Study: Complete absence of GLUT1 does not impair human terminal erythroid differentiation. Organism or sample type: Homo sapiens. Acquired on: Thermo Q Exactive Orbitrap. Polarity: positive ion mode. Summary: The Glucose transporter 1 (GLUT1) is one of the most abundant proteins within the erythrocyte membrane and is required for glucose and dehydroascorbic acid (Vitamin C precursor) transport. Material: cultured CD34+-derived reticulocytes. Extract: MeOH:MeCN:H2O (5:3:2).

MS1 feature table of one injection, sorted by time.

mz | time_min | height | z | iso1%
133.0135 | 1.84 | 1.1e5 | - | -
168.0549 | 1.84 | 1.0e5 | - | -
112.9671 | 1.84 | 1.0e5 | - | -
109.0227 | 1.84 | 1.0e5 | - | -
345.2266 | 1.84 | 9.3e4 | - | -
202.2163 | 1.84 | 8.1e4 | - | -
126.9676 | 1.84 | 8.1e4 | - | -
316.1370 | 1.84 | 7.6e4 | - | -
140.9956 | 1.84 | 7.4e4 | - | -
138.9952 | 1.84 | 7.0e4 | - | -
165.0910 | 1.84 | 6.7e4 | - | -
145.9543 | 1.84 | 5.5e4 | - | -
75.0269 | 1.84 | 5.4e4 | - | -
309.2054 | 1.84 | 4.6e4 | - | -
140.9616 | 1.84 | 4.2e4 | - | -
334.1855 | 1.84 | 3.6e4 | - | -
209.1147 | 1.84 | 3.6e4 | - | -
119.0139 | 1.84 | 2.9e4 | - | -
135.9255 | 1.84 | 2.8e4 | - | -
118.9676 | 1.84 | 2.8e4 | - | -
101.0120 | 1.84 | 2.8e4 | - | -
180.9896 | 1.84 | 2.2e4 | - | -
413.2655 | 1.84 | 2.1e4 | - | -
174.0400 | 1.84 | 1.6e5 | - | -
199.1691 | 1.84 | 1.5e5 | - | -
151.1116 | 1.84 | 1.4e5 | - | -
242.1019 | 1.84 | 1.1e5 | - | -
184.0579 | 1.84 | 1.1e5 | - | -
133.9302 | 1.84 | 1.0e5 | - | -
98.0141 | 1.84 | 8.9e4 | - | -
78.9997 | 1.84 | 6.1e4 | - | -
137.0960 | 1.84 | 5.9e4 | - | -
100.0144 | 1.84 | 5.6e4 | - | -
267.1567 | 1.84 | 5.0e4 | - | -
174.9532 | 1.84 | 5.0e4 | - | -
99.0140 | 1.84 | 5.0e4 | - | -
101.5092 | 1.84 | 4.8e4 | - | -
195.9933 | 1.84 | 4.8e4 | - | -
186.1487 | 1.84 | 4.5e4 | - | -
138.9800 | 1.84 | 4.4e4 | - | -
239.1619 | 1.84 | 4.4e4 | - | -
211.0966 | 1.84 | 4.0e4 | - | -
518.3212 | 1.84 | 3.9e4 | - | -
274.1645 | 1.84 | 3.7e4 | - | -
125.9643 | 1.84 | 3.6e4 | - | -
181.9881 | 1.84 | 3.6e4 | - | -
178.9492 | 1.84 | 3.3e4 | - | -
128.9630 | 1.84 | 3.3e4 | - | -
97.9693 | 1.84 | 3.2e4 | - | -
125.9724 | 1.84 | 3.1e4 | - | -
137.9641 | 1.84 | 3.0e4 | - | -
135.0028 | 1.84 | 3.0e4 | - | -
194.1176 | 1.84 | 2.6e4 | - | -
111.5222 | 1.85 | 2.4e5 | - | -
240.0863 | 1.85 | 2.3e5 | - | -
117.9598 | 1.85 | 2.2e5 | - | -
169.1222 | 1.85 | 1.1e5 | - | -
184.0967 | 1.85 | 9.8e4 | - | -
98.9618 | 1.85 | 9.4e4 | - | -
111.5193 | 1.85 | 9.1e4 | - | -
139.1116 | 1.85 | 7.5e4 | - | -
140.9511 | 1.85 | 7.0e4 | - | -
176.9526 | 1.85 | 6.9e4 | - | -
178.9905 | 1.85 | 6.2e4 | - | -
92.5040 | 1.85 | 5.0e4 | - | -
108.0232 | 1.85 | 4.9e4 | - | -
461.1254 | 1.85 | 4.0e4 | - | -
85.0655 | 1.85 | 3.6e4 | - | -
302.1957 | 1.85 | 2.6e4 | - | -
201.1118 | 1.85 | 2.4e4 | - | -
140.9853 | 1.85 | 1.8e4 | - | -
137.9227 | 1.85 | 1.7e4 | - | -
113.0170 | 1.86 | 2.0e5 | - | -
245.0468 | 1.86 | 1.9e5 | - | -
309.2266 | 1.86 | 1.7e5 | - | -
247.0471 | 1.86 | 1.6e5 | - | -
158.9860 | 1.86 | 1.6e5 | - | -
110.5221 | 1.86 | 1.4e5 | - | -
195.0987 | 1.86 | 1.1e5 | - | -
522.3549 | 1.86 | 9.5e4 | 1 | 24
84.0644 | 1.86 | 9.0e4 | - | -
182.9617 | 1.86 | 8.6e4 | - | -
683.1657 | 1.86 | 8.4e4 | - | -
288.0735 | 1.86 | 8.2e4 | - | -
181.0142 | 1.86 | 7.8e4 | - | -
143.9808 | 1.86 | 6.6e4 | - | -
143.0488 | 1.86 | 6.2e4 | - | -
497.3426 | 1.86 | 6.1e4 | - | -
331.2085 | 1.86 | 5.8e4 | - | -
153.9932 | 1.86 | 5.6e4 | - | -
313.2367 | 1.86 | 5.2e4 | - | -
197.1172 | 1.86 | 4.9e4 | - | -
167.9863 | 1.86 | 4.4e4 | - | -
112.5186 | 1.86 | 4.3e4 | - | -
183.0098 | 1.86 | 3.5e4 | - | -
349.2580 | 1.86 | 3.2e4 | - | -
317.1129 | 1.86 | 3.2e4 | - | -
307.1513 | 1.86 | 3.1e4 | - | -
142.9910 | 1.86 | 3.1e4 | - | -
90.0920 | 1.86 | 2.9e4 | - | -
160.9835 | 1.86 | 2.8e4 | - | -
124.9645 | 1.86 | 2.7e4 | - | -
142.1225 | 1.86 | 2.5e4 | - | -
142.9836 | 1.86 | 2.2e4 | - | -
249.1482 | 1.86 | 2.2e4 | - | -
397.2376 | 1.86 | 2.1e4 | - | -
202.1256 | 1.86 | 2.1e4 | - | -
124.9564 | 1.86 | 2.1e4 | - | -
221.1534 | 1.86 | 2.0e4 | - | -
146.0599 | 1.86 | 2.7e5 | - | -
185.1144 | 1.86 | 2.4e5 | - | -
118.0653 | 1.86 | 2.3e5 | - | -
166.0861 | 1.86 | 1.9e5 | - | -
252.1566 | 1.86 | 1.7e5 | - | -
67.0551 | 1.86 | 1.5e5 | - | -
142.0511 | 1.86 | 1.4e5 | - | -
230.1748 | 1.86 | 1.3e5 | - | -
107.0707 | 1.86 | 1.3e5 | - | -
107.0859 | 1.86 | 1.2e5 | - | -
167.1057 | 1.86 | 1.0e5 | - | -
112.5199 | 1.86 | 1.0e5 | - | -
217.1070 | 1.86 | 7.6e4 | - | -
89.0603 | 1.86 | 6.5e4 | - | -
331.1282 | 1.86 | 5.8e4 | - | -
239.0888 | 1.86 | 4.4e4 | - | -
184.1694 | 1.86 | 3.9e4 | - | -
209.0127 | 1.86 | 3.8e4 | - | -
251.1249 | 1.86 | 3.2e4 | - | -
227.1277 | 1.86 | 3.2e4 | - | -
371.2398 | 1.86 | 2.8e4 | - | -
344.0585 | 1.86 | 2.3e4 | - | -
132.0352 | 1.86 | 1.9e4 | - | -
177.1272 | 1.86 | 1.8e4 | - | -
255.1124 | 1.87 | 1.7e5 | - | -
367.2086 | 1.87 | 1.7e5 | - | -
259.0161 | 1.87 | 1.5e5 | - | -
327.2160 | 1.87 | 1.2e5 | - | -
263.0119 | 1.87 | 1.2e5 | - | -
351.1908 | 1.87 | 1.2e5 | - | -
180.0653 | 1.87 | 1.1e5 | - | -
196.0967 | 1.87 | 1.1e5 | - | -
219.9900 | 1.87 | 9.4e4 | - | -
359.3261 | 1.87 | 6.6e4 | - | -
207.1589 | 1.87 | 5.7e4 | - | -
207.0989 | 1.87 | 4.8e4 | - | -
382.2707 | 1.87 | 3.4e4 | - | -
237.1097 | 1.87 | 2.9e4 | - | -
156.0420 | 1.87 | 2.1e4 | - | -
159.0651 | 1.88 | 1.6e5 | - | -
140.0681 | 1.88 | 1.3e5 | - | -
241.0679 | 1.88 | 1.3e5 | - | -
528.1793 | 1.88 | 1.3e5 | - | -
236.1126 | 1.88 | 1.2e5 | - | -
207.0173 | 1.88 | 9.0e4 | - | -
132.5312 | 1.88 | 5.7e4 | - | -
251.1632 | 1.88 | 4.5e4 | - | -
152.0164 | 1.88 | 4.1e4 | - | -
114.0168 | 1.88 | 4.1e4 | - | -
215.9834 | 1.88 | 3.9e4 | - | -
550.1614 | 1.88 | 3.4e4 | - | -
480.3442 | 1.88 | 3.3e4 | - | -
193.1585 | 1.88 | 3.1e4 | - | -
108.5179 | 1.88 | 2.9e4 | - | -
207.1378 | 1.88 | 2.2e4 | - | -
217.9792 | 1.88 | 2.0e4 | - | -
183.0780 | 1.88 | 2.3e5 | - | -
238.1775 | 1.88 | 1.8e5 | - | -
131.5335 | 1.88 | 1.6e5 | - | -
363.1772 | 1.88 | 1.4e5 | - | -
165.9909 | 1.88 | 1.0e5 | - | -
217.0810 | 1.88 | 7.6e4 | - | -
149.0596 | 1.88 | 7.2e4 | - | -
153.1273 | 1.88 | 5.6e4 | - | -
143.1066 | 1.88 | 4.6e4 | - | -
270.0630 | 1.88 | 4.2e4 | - | -
323.1841 | 1.88 | 4.1e4 | - | -
235.1690 | 1.88 | 2.7e4 | - | -
195.1018 | 1.89 | 2.0e5 | - | -
213.1121 | 1.89 | 1.9e5 | - | -
235.0938 | 1.89 | 1.7e5 | - | -
285.1329 | 1.89 | 1.7e5 | - | -
341.1955 | 1.89 | 1.6e5 | - | -
149.0961 | 1.89 | 1.4e5 | - | -
267.1223 | 1.89 | 1.1e5 | - | -
114.0375 | 1.89 | 1.1e5 | - | -
181.1585 | 1.89 | 6.4e4 | - | -
225.1121 | 1.89 | 6.2e4 | - | -
183.1378 | 1.89 | 5.6e4 | - | -
121.1014 | 1.89 | 5.6e4 | - | -
165.1273 | 1.89 | 3.5e4 | - | -
268.0626 | 1.89 | 2.8e4 | - | -
301.2845 | 1.90 | 2.5e5 | - | -
198.1851 | 1.90 | 1.7e5 | - | -
223.9881 | 1.90 | 1.6e5 | - | -
155.1065 | 1.90 | 1.4e5 | - | -
318.2999 | 1.90 | 9.1e4 | - | -
222.1462 | 1.90 | 8.2e4 | - | -
195.1143 | 1.90 | 6.4e4 | - | -
163.1480 | 1.90 | 6.0e4 | - | -
209.1534 | 1.90 | 4.8e4 | - | -
